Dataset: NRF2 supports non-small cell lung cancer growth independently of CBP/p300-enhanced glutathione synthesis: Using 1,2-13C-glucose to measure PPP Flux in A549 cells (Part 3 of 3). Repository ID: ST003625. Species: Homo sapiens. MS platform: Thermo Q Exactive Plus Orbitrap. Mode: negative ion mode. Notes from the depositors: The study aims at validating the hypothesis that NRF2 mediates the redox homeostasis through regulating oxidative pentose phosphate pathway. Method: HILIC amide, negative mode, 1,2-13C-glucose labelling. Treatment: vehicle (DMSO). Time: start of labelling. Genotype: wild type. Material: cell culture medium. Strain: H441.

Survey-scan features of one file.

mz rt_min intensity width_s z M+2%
130.930 4.87 7.0e4 9 - -
125.899 4.87 2.5e5 3 - -
198.983 4.87 7.5e4 15 - -
169.992 4.87 6.5e4 10 - -
118.926 4.89 2.6e5 64 - -
282.795 4.89 2.2e5 3 - -
376.390 4.89 6.1e4 2 - -
382.820 4.89 9.9e4 3 - -
137.026 4.89 6.8e4 12 - -
424.080 4.89 6.4e4 4 - -
350.860 4.90 1.8e5 39 1 -
196.909 4.90 8.8e4 25 - -
76.969 4.91 1.0e5 16 - -
95.951 4.91 3.4e5 38 - -
165.021 4.92 6.5e4 2 - -
155.009 4.92 6.0e4 2 - -
121.039 4.92 5.9e4 1 - -
282.545 4.92 2.7e5 2 - -
315.928 4.92 1.5e5 23 - -
141.070 4.92 7.8e4 9 - -
113.023 4.92 7.6e4 22 - -
463.012 4.92 6.3e4 12 - -
137.026 4.92 6.3e4 1 - -
496.160 4.92 5.8e4 6 - -
125.899 4.93 2.4e5 4 - -
133.013 4.93 1.9e5 79 - -
385.058 4.93 1.3e5 2 - -
155.007 4.93 8.7e4 5 - -
141.019 4.93 1.6e5 1 - -
130.956 4.93 8.3e4 8 - -
94.029 4.93 6.0e4 24 - -
408.009 4.93 5.8e4 5 - -
169.876 4.94 2.1e5 5 - -
171.957 4.94 7.9e4 6 - -
123.901 4.94 7.8e5 7 - -
276.941 4.94 1.1e5 31 - -
140.961 4.94 7.2e4 7 - -
304.928 4.94 6.6e4 9 - -
165.021 4.94 6.4e4 1 - -
173.117 4.94 5.7e4 12 - -
